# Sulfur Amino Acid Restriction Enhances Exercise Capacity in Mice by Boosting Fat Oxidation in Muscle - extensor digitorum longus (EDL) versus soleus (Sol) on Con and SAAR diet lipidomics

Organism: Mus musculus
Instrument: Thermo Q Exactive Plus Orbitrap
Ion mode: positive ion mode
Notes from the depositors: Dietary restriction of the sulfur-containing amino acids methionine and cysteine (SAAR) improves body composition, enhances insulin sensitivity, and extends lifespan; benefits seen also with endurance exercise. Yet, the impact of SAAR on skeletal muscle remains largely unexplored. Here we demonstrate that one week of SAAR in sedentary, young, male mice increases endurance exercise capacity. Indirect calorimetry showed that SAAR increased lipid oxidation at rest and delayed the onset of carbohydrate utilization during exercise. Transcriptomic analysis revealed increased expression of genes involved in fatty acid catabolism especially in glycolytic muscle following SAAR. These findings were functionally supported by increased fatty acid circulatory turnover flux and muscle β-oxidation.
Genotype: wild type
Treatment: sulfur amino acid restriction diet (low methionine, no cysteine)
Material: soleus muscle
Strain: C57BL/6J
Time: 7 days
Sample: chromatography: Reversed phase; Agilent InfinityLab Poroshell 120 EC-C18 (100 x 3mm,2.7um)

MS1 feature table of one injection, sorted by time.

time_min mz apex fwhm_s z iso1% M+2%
18.78 831.717 5.6e5 10 1 46 -
18.78 633.653 4.6e5 18 - - -
18.78 865.552 3.8e5 10 1 49 -
18.78 508.414 3.4e5 7 - - -
18.80 752.675 3.1e6 13 1 51 12
18.80 795.645 2.2e6 8 1 53 -
18.80 780.568 1.5e6 20 - - -
18.80 758.569 1.3e6 6 - - -
18.80 759.522 9.9e5 6 - - -
18.80 786.600 9.0e5 11 - - -
18.80 876.791 6.8e5 13 - - -
18.80 782.571 6.5e5 7 - - -
18.80 845.662 5.3e5 13 1 57 -
18.80 762.558 4.1e5 15 - - -
18.80 904.758 4.0e5 14 1 68 -
18.80 721.761 3.7e5 46 - - -
18.80 964.794 3.2e5 10 - - -
18.83 852.706 8.6e5 14 1 45 -
18.83 466.258 7.9e5 22 1 33 -
18.83 791.405 3.0e5 6 - - -
18.85 862.748 1.1e6 21 - - -
18.85 556.508 1.1e6 10 1 44 -
18.85 797.686 8.3e5 24 1 57 -
18.85 910.784 8.2e5 18 1 57 -
18.85 570.545 7.3e5 7 1 43 -
18.85 592.508 7.0e5 13 1 39 -
18.85 539.481 6.2e5 10 1 42 -
18.85 914.722 5.8e5 17 - - -
18.87 758.712 1.9e6 198 - - -
18.87 567.513 1.5e6 8 1 44 -
18.87 929.713 1.5e6 8 1 75 24
18.87 785.731 8.4e5 77 - - -
18.87 922.784 7.6e5 14 1 61 -
18.87 464.373 6.8e5 163 1 33 -
18.87 720.758 6.6e5 36 - - -
18.87 584.539 5.4e5 8 - - -
18.87 626.587 4.9e5 11 - - -
18.87 946.740 4.6e5 6 - - -
18.87 975.876 4.2e5 64 - - -
18.87 962.873 4.1e5 17 1 58 -
18.87 874.930 3.6e5 18 - - -
18.87 814.775 3.2e5 25 - - -
18.89 920.753 2.8e6 13 1 61 -
18.89 584.560 1.4e6 8 1 41 -
18.89 744.697 1.2e6 176 1 56 -
18.89 871.677 7.6e5 13 1 60 -
18.89 570.523 7.0e5 10 1 54 -
18.89 837.636 4.6e5 7 - - -
18.89 624.639 3.8e5 81 - - -
18.89 815.968 3.6e5 10 - - -
18.89 755.742 3.1e5 60 - - -
18.92 553.497 2.1e6 8 1 42 -
18.92 664.695 6.6e5 25 - - -
18.92 817.453 5.0e5 7 1 57 -
18.92 419.261 4.6e5 145 - - -
18.92 930.772 4.4e5 8 - - -
18.92 872.733 3.8e5 10 - - -
18.92 419.242 3.1e5 13 - - -
18.92 915.725 3.0e5 14 - - -
18.94 810.754 2.3e6 8 1 50 24
18.94 783.671 1.8e6 68 1 51 -
18.94 392.287 1.3e6 212 - - -
18.94 492.404 9.3e5 49 - - -
18.94 936.800 8.2e5 20 1 73 -
18.94 858.753 6.8e5 11 - - -
18.94 479.518 5.5e5 25 1 39 -
18.94 762.841 5.4e5 15 1 62 -
18.94 796.738 4.9e5 7 1 52 -
18.94 546.284 3.8e5 84 - - -
18.94 774.316 3.6e5 28 - - -
18.96 946.768 1.9e6 13 1 60 -
18.96 759.716 1.0e6 198 - - -
18.96 878.722 9.9e5 8 1 68 -
18.96 774.734 9.8e5 179 - - -
18.96 948.800 6.7e5 17 1 64 -
18.96 836.733 6.4e5 14 - - -
18.96 734.774 6.3e5 33 1 51 -
18.96 429.372 6.0e5 40 - - -
18.96 599.503 4.9e5 10 - - -
18.96 906.810 4.1e5 8 - - -
18.96 714.658 3.5e5 24 - - -
18.96 805.748 3.2e5 42 - - -
18.96 625.587 3.1e5 162 - - -
18.99 822.753 3.0e6 10 1 65 -
18.99 897.692 8.5e5 11 1 63 -
18.99 808.738 7.2e5 10 1 49 -
18.99 467.409 5.3e5 10 - - -
18.99 868.784 4.9e5 8 - - -
19.01 847.676 2.2e6 8 1 56 18
19.01 962.815 9.3e5 18 - - -
19.01 495.440 8.6e5 15 1 35 -
19.01 771.646 8.0e5 8 1 48 -
19.01 571.471 6.7e5 17 - - -
19.01 838.749 4.8e5 10 1 70 -
19.01 882.715 4.2e5 13 1 54 -
19.03 798.674 1.0e6 7 1 72 -
19.03 825.695 6.1e5 6 1 41 -
19.03 907.748 5.9e5 11 1 67 -
19.03 279.158 4.7e5 92 - - -
19.03 974.815 3.9e5 22 1 73 -
19.03 577.518 3.3e5 7 - - -
19.06 797.661 1.9e6 8 - - -
19.06 493.424 1.2e6 10 1 25 -
19.06 834.754 1.1e6 10 1 69 -
19.06 568.565 8.6e5 8 1 35 -
19.06 754.738 6.0e5 79 - - -
19.06 906.774 4.8e5 8 - - -
19.06 661.685 4.2e5 28 - - -
19.06 635.524 4.2e5 7 - - -
19.06 756.697 4.0e5 42 - - -
19.06 920.790 3.9e5 6 - - -
19.08 940.737 1.2e6 17 1 70 -
19.08 549.487 1.0e6 11 1 40 -
19.08 791.996 7.6e5 7 1 58 -
19.08 793.427 5.4e5 7 - - -
19.08 904.736 5.3e5 11 1 61 -
19.08 775.680 4.6e5 7 - - -
19.08 665.699 3.9e5 21 - - -
19.08 800.759 3.6e5 52 - - -
19.08 626.607 3.6e5 8 - - -
19.08 647.669 3.4e5 43 - - -
19.08 533.528 3.2e5 11 - - -
19.10 880.737 1.7e6 18 1 70 -
19.10 873.691 1.6e6 8 1 65 -
19.10 897.773 8.8e5 6 - - -
19.10 865.769 8.2e5 18 - - -
19.10 493.533 6.0e5 14 - - -
19.10 510.560 4.9e5 10 - - -
19.10 638.655 3.4e5 24 - - -
19.10 494.537 3.3e5 10 - - -
19.13 669.509 2.3e6 15 - - -
19.13 754.690 1.2e6 13 1 44 -
19.13 753.763 6.1e5 57 - - -
19.13 851.709 6.1e5 7 - - -
19.13 941.825 6.1e5 8 - - -
19.13 761.696 4.3e5 10 - - -
19.13 907.777 4.1e5 7 - - -
19.13 908.733 4.1e5 10 - - -
19.13 749.793 3.9e5 31 - - -
19.13 867.918 3.6e5 8 - - -
19.13 760.719 3.3e5 71 - - -
19.13 757.736 3.0e5 47 - - -
19.15 966.752 1.5e6 11 1 80 -
19.15 519.440 1.3e6 13 1 35 -
19.15 575.503 8.7e5 13 - - -
19.15 576.506 5.4e5 6 - - -
19.15 933.762 5.3e5 11 1 69 -
19.15 512.300 5.3e5 181 - - -
19.17 823.677 1.9e6 10 1 62 27
19.17 884.755 1.2e6 15 - - -
19.17 817.972 1.1e6 10 - - -
19.17 923.770 8.5e5 11 - - -
19.17 963.819 8.2e5 18 - - -
19.17 932.787 8.0e5 10 1 56 -
19.17 801.694 6.6e5 10 1 81 -
19.17 946.805 5.8e5 10 - - -
19.17 792.556 4.9e5 8 - - -
19.17 869.549 4.3e5 7 - - -
19.20 865.551 2.8e6 10 1 48 11
19.20 859.748 2.6e6 10 1 42 -
19.20 861.772 1.1e6 11 - - -
19.20 670.512 8.9e5 18 1 31 -
19.20 601.518 6.4e5 8 1 48 -
19.20 788.751 5.0e5 167 - - -
19.20 816.757 4.1e5 26 1 63 -
19.20 633.530 4.0e5 39 - - -
19.20 738.744 3.3e5 46 - - -
19.22 950.815 2.3e6 17 1 72 -
19.22 819.465 1.1e6 10 1 72 -
19.22 597.487 7.6e5 18 1 54 -
19.22 644.560 7.4e5 8 - - -
19.22 767.776 5.2e5 8 - - -
19.24 978.847 3.1e6 10 1 58 27
19.24 976.832 1.6e6 10 1 72 -
19.24 922.786 1.1e6 7 - - -
19.24 899.709 9.7e5 10 1 67 -
19.24 760.691 6.6e5 47 - - -
19.24 895.601 3.5e5 6 - - -
19.27 849.692 1.8e6 11 1 73 -
19.27 992.769 1.8e6 8 1 46 -
19.27 845.516 1.5e6 8 1 59 -
19.27 958.802 6.9e5 8 1 60 -
19.27 968.824 6.9e5 11 - - -
19.27 619.515 6.7e5 77 - - -
19.27 762.805 6.6e5 14 1 60 -
19.27 545.455 6.2e5 10 1 47 -
19.27 988.832 6.1e5 10 1 56 -
19.27 972.822 5.1e5 17 - - -
19.27 959.776 4.3e5 6 - - -
19.27 877.724 4.3e5 8 - - -
19.27 770.761 3.8e5 53 - - -
19.27 848.665 3.3e5 21 - - -
19.29 950.794 2.6e6 10 1 77 36
19.29 863.690 1.9e6 8 1 81 26
19.29 909.763 1.8e6 11 1 66 -
19.29 843.951 1.4e6 11 1 62 -
19.29 828.714 1.0e6 8 - - -
19.29 964.810 6.8e5 6 1 66 46
19.29 703.652 3.2e5 49 - - -
19.31 906.751 1.6e6 15 1 64 -
19.31 827.711 9.6e5 11 - - -
19.31 713.654 5.9e5 57 - - -
19.31 538.591 3.6e5 7 - - -
19.34 852.798 2.1e6 10 1 65 23
19.34 574.490 1.9e6 17 1 20 -
19.34 932.770 1.1e6 10 1 69 -
19.34 824.768 1.0e6 6 1 45 -
19.34 495.440 6.6e5 14 1 34 -
19.34 730.653 4.0e5 218 - - -
19.34 612.591 3.2e5 8 - - -
19.36 942.810 1.1e6 20 1 65 -
19.36 683.524 4.0e5 14 - - -
19.36 688.633 3.3e5 15 - - -
19.36 927.780 3.1e5 10 - - -
19.36 686.655 3.0e5 20 - - -
19.38 935.779 1.8e6 10 1 78 -
19.38 875.707 1.6e6 10 1 55 -
19.38 869.932 1.3e6 10 - - -
19.38 853.728 1.0e6 13 - - -
19.38 571.471 6.6e5 11 1 22 -
19.38 924.783 5.9e5 10 - - -
19.38 984.820 4.3e5 8 1 58 -
19.38 794.006 4.0e5 7 - - -
19.38 834.602 3.9e5 7 - - -
19.41 523.471 1.4e6 15 - - -
19.41 854.731 1.0e6 7 - - -
19.41 872.570 8.7e5 8 - - -
19.41 836.770 7.4e5 11 1 57 -
19.41 866.782 4.3e5 10 1 73 -
19.41 776.822 4.1e5 28 - - -
19.43 521.456 2.0e6 13 1 51 -
19.43 598.490 3.1e5 11 - - -
19.45 875.768 4.7e5 7 - - -
19.48 863.789 1.1e6 8 - - -
19.48 819.992 1.1e6 10 1 51 -
19.48 901.721 9.7e5 8 1 57 -
19.48 895.916 9.0e5 11 - - -
19.48 803.710 5.1e5 13 - - -
19.48 804.716 4.9e5 8 - - -
19.50 599.502 2.6e6 17 1 53 -
19.50 978.847 2.6e6 10 1 79 -
19.50 968.768 2.1e6 18 1 64 -
19.50 879.742 1.4e6 7 1 41 -
19.50 821.490 9.9e5 13 1 53 -
19.50 961.794 9.5e5 8 1 62 -
19.50 825.691 8.2e5 10 1 76 -
19.50 934.804 5.6e5 10 1 77 -
19.50 524.474 5.2e5 11 - - -
19.50 969.829 4.8e5 18 - - -
19.50 948.821 4.2e5 7 - - -
19.52 782.721 1.0e6 11 1 63 -
19.52 974.837 4.8e5 21 - - -
19.55 778.589 2.4e6 43 1 66 21
19.55 834.600 1.7e6 6 - - -
19.55 806.569 1.6e6 6 - - -
19.55 892.796 1.1e6 14 1 66 -
19.55 665.459 9.5e5 7 - - -
19.55 792.553 8.0e5 6 - - -
19.55 994.785 7.7e5 11 1 57 -
19.55 737.546 7.4e5 7 - - -
19.55 637.623 4.6e5 20 - - -
19.55 667.661 3.1e5 13 - - -
19.57 908.769 1.7e6 14 1 85 28
19.57 847.543 1.5e6 10 1 57 -
19.59 911.780 2.1e6 13 1 54 -
19.59 888.800 1.5e6 10 1 62 -
19.59 845.970 1.4e6 11 1 54 -
19.59 829.729 1.4e6 10 1 44 20
19.59 918.810 1.3e6 13 1 76 -
19.59 846.964 9.0e5 8 - - -
19.59 970.840 8.5e5 18 1 61 -
19.59 990.845 6.6e5 11 1 52 -
19.59 960.819 6.5e5 10 - - -
19.59 666.599 4.0e5 15 - - -
19.59 957.828 3.8e5 7 - - -
19.62 970.782 1.8e6 11 1 77 -
19.62 851.707 1.4e6 10 1 62 -
19.62 735.641 3.4e5 7 - - -
19.62 501.408 3.4e5 22 - - -
19.66 944.826 1.4e6 13 1 62 -
19.66 871.958 1.2e6 10 - - -
19.66 934.785 1.1e6 17 - - -
19.66 874.604 8.3e5 11 - - -
19.66 577.509 5.2e5 15 - - -
19.66 702.648 5.0e5 18 - - -
19.66 996.798 4.7e5 8 - - -
19.66 263.236 4.2e5 20 - - -
19.68 937.794 1.9e6 13 1 79 -
19.68 877.720 1.6e6 10 1 63 -
19.68 874.592 1.1e6 8 - - -
19.71 871.944 1.8e6 10 - - -
19.71 855.742 1.7e6 10 1 55 25
19.71 672.591 5.8e5 7 - - -
19.71 986.837 5.6e5 8 - - -
19.71 982.842 4.5e5 6 - - -
19.71 929.797 4.4e5 6 - - -
19.71 952.813 4.3e5 10 - - -
19.73 852.801 8.3e5 7 1 48 -
19.75 599.502 3.2e6 13 1 46 -
19.75 897.920 1.1e6 8 - - -
19.75 964.909 3.0e5 8 - - -
19.78 963.811 1.2e6 11 1 67 27
19.78 894.812 5.6e5 10 1 68 -
19.78 954.809 3.3e5 7 1 96 -
19.80 903.739 1.5e6 10 1 58 21
19.80 523.471 1.3e6 11 1 31 -
19.80 899.642 1.3e6 10 1 43 -
19.82 881.756 1.4e6 10 - - -
19.82 827.708 7.9e5 8 1 42 -
19.82 823.506 6.4e5 8 1 52 -
19.82 515.423 4.0e5 31 - - -
19.82 936.821 3.4e5 6 1 66 -
19.85 910.783 1.1e6 18 - - -
19.85 972.799 1.0e6 14 1 64 -
19.85 834.600 8.8e5 10 - - -
19.85 822.004 4.8e5 10 - - -
19.85 805.726 4.0e5 10 - - -
19.87 847.975 1.3e6 11 1 62 -
19.89 890.817 1.7e6 10 - - -
19.89 849.563 1.5e6 14 1 55 19
19.89 853.723 1.5e6 10 1 68 -
19.89 831.743 8.1e5 8 1 39 -
19.89 992.862 4.2e5 7 1 85 -
19.89 579.525 4.0e5 7 - - -
19.89 313.273 4.0e5 8 - - -
19.92 551.502 2.4e6 15 1 40 -
19.92 847.987 1.3e6 8 - - -
19.92 920.827 1.2e6 10 1 60 -
19.92 962.836 6.7e5 10 1 63 -
19.92 928.812 4.7e5 6 - - -
19.92 995.881 3.7e5 7 - - -
19.92 849.050 3.2e5 8 - - -
19.94 849.552 9.7e5 13 1 86 -
19.94 936.800 7.9e5 10 - - -
19.94 975.816 7.1e5 21 - - -
19.94 994.877 3.0e5 10 - - -
19.96 810.753 1.9e6 13 1 60 19
19.96 875.606 1.3e6 14 1 66 -
19.96 988.852 4.3e5 13 - - -
19.99 879.738 1.9e6 13 1 57 20
19.99 946.841 1.3e6 15 1 69 -
19.99 857.757 1.2e6 15 1 70 25
19.99 974.871 5.8e5 10 1 47 -
19.99 263.236 3.6e5 13 - - -
20.01 939.811 2.1e6 11 1 64 -
20.01 873.962 1.5e6 15 - - -
20.03 875.618 1.5e6 11 1 59 -
20.10 905.755 1.4e6 11 1 77 14
20.10 902.666 1.1e6 11 1 36 -
20.10 899.928 1.1e6 10 - - -
20.10 979.843 4.2e5 10 - - -
20.10 763.670 3.9e5 11 - - -
20.13 965.827 1.7e6 11 1 70 22
20.13 899.943 1.6e6 13 - - -
20.13 972.856 9.9e5 21 1 79 -
20.13 974.816 9.8e5 22 - - -
20.13 781.572 4.0e5 10 - - -
20.13 482.404 3.3e5 29 - - -
20.15 848.667 5.1e5 6 - - -
20.15 871.758 4.4e5 11 - - -
20.17 883.774 1.4e6 13 1 53 -
20.17 996.895 1.3e6 7 1 53 -
20.17 599.503 5.3e5 10 1 29 -
20.17 829.725 5.2e5 6 - - -
20.17 962.816 4.8e5 7 - - -
20.17 697.364 4.6e5 11 - - -
20.17 589.518 3.3e5 10 1 35 -
20.20 866.816 6.7e5 7 1 72 -
20.20 896.828 5.9e5 7 - - -
20.20 479.391 4.9e5 8 - - -
20.20 788.752 3.6e5 15 - - -
20.20 780.756 3.2e5 8 - - -
20.22 976.830 1.7e6 25 - - -
20.22 825.531 4.9e5 7 - - -
20.22 691.013 4.0e5 6 - - -
20.24 849.994 1.7e6 13 1 57 -
20.24 851.582 1.5e6 8 - - -
20.24 892.832 1.4e6 8 1 86 -
20.24 855.738 1.4e6 11 1 57 -
20.24 922.843 1.1e6 8 1 62 -
20.24 938.816 8.1e5 10 - - -
20.24 870.751 6.6e5 11 - - -
20.24 964.850 6.0e5 8 1 87 -
20.24 666.598 3.9e5 10 - - -
20.24 832.774 3.5e5 7 - - -
20.24 669.333 3.3e5 11 - - -
20.27 851.569 1.2e6 10 1 81 -
20.27 833.758 9.8e5 8 1 83 -
20.27 702.648 6.2e5 14 - - -
20.27 549.487 5.6e5 10 - - -
20.29 984.874 9.9e5 7 - - -
20.29 859.774 8.2e5 10 - - -
20.29 537.535 3.5e5 11 - - -
20.31 881.754 1.3e6 14 1 71 -
20.34 941.827 1.8e6 14 1 60 -
20.34 875.971 1.6e6 14 - - -
20.34 948.858 1.1e6 15 1 85 -
20.34 918.827 7.9e5 10 - - -
20.34 990.867 4.9e5 13 1 68 -
20.34 956.843 4.6e5 7 - - -
